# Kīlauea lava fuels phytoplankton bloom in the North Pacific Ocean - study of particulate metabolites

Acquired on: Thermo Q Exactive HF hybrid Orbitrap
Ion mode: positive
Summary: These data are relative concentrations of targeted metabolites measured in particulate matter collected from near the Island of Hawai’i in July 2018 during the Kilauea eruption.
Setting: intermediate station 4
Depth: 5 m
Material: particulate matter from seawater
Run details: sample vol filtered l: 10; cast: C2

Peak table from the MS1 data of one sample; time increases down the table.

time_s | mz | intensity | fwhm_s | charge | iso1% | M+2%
32 | 354.0333 | 2.2e5 | 3 | - | - | -
32 | 196.0480 | 2.1e5 | 4 | - | - | -
32 | 184.5400 | 1.4e5 | 2 | - | - | -
32 | 155.9908 | 9.8e4 | 3 | - | - | -
32 | 184.9610 | 8.6e4 | 3 | - | - | -
32 | 236.9387 | 8.3e4 | 3 | - | - | -
32 | 127.9669 | 7.9e4 | 4 | - | - | -
32 | 167.9821 | 7.5e4 | 3 | - | - | -
32 | 125.9613 | 7.3e4 | 3 | - | - | -
32 | 214.9876 | 7.3e4 | 3 | - | - | -
32 | 293.9995 | 6.7e4 | 3 | - | - | -
32 | 168.9402 | 5.0e4 | 3 | - | - | -
32 | 121.9664 | 2.6e5 | 4 | - | - | -
32 | 231.1163 | 2.2e5 | 4 | 1 | 13 | -
32 | 215.9800 | 7.9e4 | 3 | - | - | -
32 | 222.1126 | 7.9e4 | 3 | - | - | -
33 | 227.9828 | 2.5e5 | 3 | - | - | -
33 | 99.0445 | 1.8e5 | 4 | - | - | -
33 | 130.0864 | 1.6e5 | 4 | - | - | -
33 | 188.5635 | 9.0e4 | 3 | - | - | -
33 | 98.9846 | 6.2e4 | 3 | - | - | -
33 | 160.9870 | 6.1e4 | 3 | - | - | -
33 | 111.5411 | 5.7e4 | 3 | - | - | -
33 | 131.0704 | 4.0e4 | 4 | - | - | -
33 | 150.0142 | 4.3e5 | 4 | - | - | -
33 | 97.0653 | 4.0e5 | 4 | - | - | -
33 | 97.0289 | 3.3e5 | 4 | - | - | -
33 | 255.0111 | 7.7e4 | 3 | - | - | -
33 | 167.1431 | 3.6e4 | 2 | - | - | -
33 | 173.0302 | 3.3e5 | 4 | - | - | -
33 | 122.0603 | 2.6e5 | 4 | - | - | -
33 | 178.1227 | 1.4e5 | 3 | - | - | -
33 | 133.9681 | 1.2e5 | 3 | - | - | -
33 | 127.1119 | 1.2e5 | 3 | - | - | -
33 | 158.9811 | 1.1e5 | 3 | - | - | -
33 | 174.9946 | 9.7e4 | 3 | - | - | -
33 | 196.0169 | 8.7e4 | 3 | - | - | -
33 | 126.9826 | 7.1e4 | 3 | - | - | -
33 | 168.9607 | 5.5e4 | 3 | - | - | -
33 | 157.0857 | 5.1e4 | 2 | - | - | -
33 | 180.0444 | 4.0e4 | 2 | - | - | -
33 | 286.9419 | 3.9e4 | 2 | - | - | -
34 | 108.0448 | 4.8e5 | 4 | 1 | 6 | -
34 | 96.0030 | 3.8e5 | 4 | - | - | -
34 | 114.0917 | 3.4e5 | 4 | - | - | -
34 | 111.0444 | 1.4e5 | 4 | - | - | -
34 | 171.1380 | 9.8e4 | 3 | - | - | -
34 | 122.0370 | 8.6e4 | 3 | - | - | -
34 | 108.0217 | 7.5e4 | 3 | - | - | -
34 | 216.0543 | 7.0e4 | 3 | - | - | -
34 | 96.0449 | 5.5e4 | 4 | - | - | -
34 | 111.5222 | 5.5e4 | 2 | - | - | -
34 | 141.1274 | 5.1e4 | 4 | - | - | -
34 | 119.0494 | 4.3e4 | 2 | - | - | -
34 | 137.1325 | 4.0e4 | 2 | - | - | -
34 | 170.9578 | 3.6e4 | 3 | - | - | -
34 | 161.0961 | 3.6e4 | 2 | - | - | -
34 | 101.0602 | 5.3e5 | 4 | - | - | -
34 | 111.0808 | 3.6e5 | 3 | - | - | -
34 | 109.1016 | 1.9e5 | 3 | - | - | -
34 | 260.9538 | 1.7e5 | 3 | - | - | -
34 | 139.0754 | 1.6e5 | 3 | - | - | -
34 | 157.1224 | 1.2e5 | 3 | - | - | -
34 | 153.0910 | 1.2e5 | 3 | - | - | -
34 | 339.0688 | 1.2e5 | 4 | - | - | -
34 | 195.1210 | 1.1e5 | 3 | - | - | -
34 | 116.1073 | 1.1e5 | 3 | - | - | -
34 | 109.0652 | 1.0e5 | 3 | - | - | -
34 | 237.9378 | 9.8e4 | 3 | - | - | -
34 | 198.0106 | 9.3e4 | 3 | - | - | -
34 | 137.0598 | 8.6e4 | 4 | - | - | -
34 | 136.0758 | 7.1e4 | 3 | - | - | -
34 | 167.1067 | 6.9e4 | 3 | - | - | -
34 | 137.0961 | 5.9e4 | 4 | - | - | -
34 | 163.1329 | 5.8e4 | 3 | - | - | -
34 | 199.1693 | 5.8e4 | 3 | - | - | -
34 | 98.0605 | 5.6e4 | 4 | - | - | -
34 | 104.0710 | 5.3e4 | 3 | - | - | -
34 | 133.0649 | 5.3e4 | 3 | - | - | -
34 | 128.0708 | 4.9e4 | 3 | - | - | -
34 | 316.0528 | 3.8e4 | 3 | - | - | -
34 | 171.1016 | 3.7e4 | 1 | - | - | -
34 | 148.0185 | 7.3e5 | 2 | - | - | -
34 | 115.0757 | 7.1e5 | 4 | 1 | 7 | -
34 | 102.0918 | 6.9e5 | 4 | - | - | -
34 | 94.0656 | 5.0e5 | 4 | - | - | -
34 | 176.0135 | 4.1e5 | 3 | - | - | -
34 | 95.0190 | 3.9e5 | 3 | - | - | -
34 | 113.0601 | 3.7e5 | 4 | - | - | -
34 | 143.1067 | 3.7e5 | 3 | 1 | 10 | -
34 | 127.0755 | 3.4e5 | 3 | - | - | -
34 | 136.0216 | 3.1e5 | 3 | - | - | -
34 | 125.0963 | 2.9e5 | 3 | - | - | -
34 | 139.1118 | 2.9e5 | 3 | - | - | -
34 | 199.0295 | 2.8e5 | 3 | - | - | -
34 | 100.1125 | 2.6e5 | 4 | - | - | -
34 | 113.0964 | 2.4e5 | 3 | - | - | -
34 | 95.0860 | 2.3e5 | 3 | - | - | -
34 | 125.0599 | 1.6e5 | 3 | - | - | -
34 | 153.1274 | 1.3e5 | 3 | - | - | -
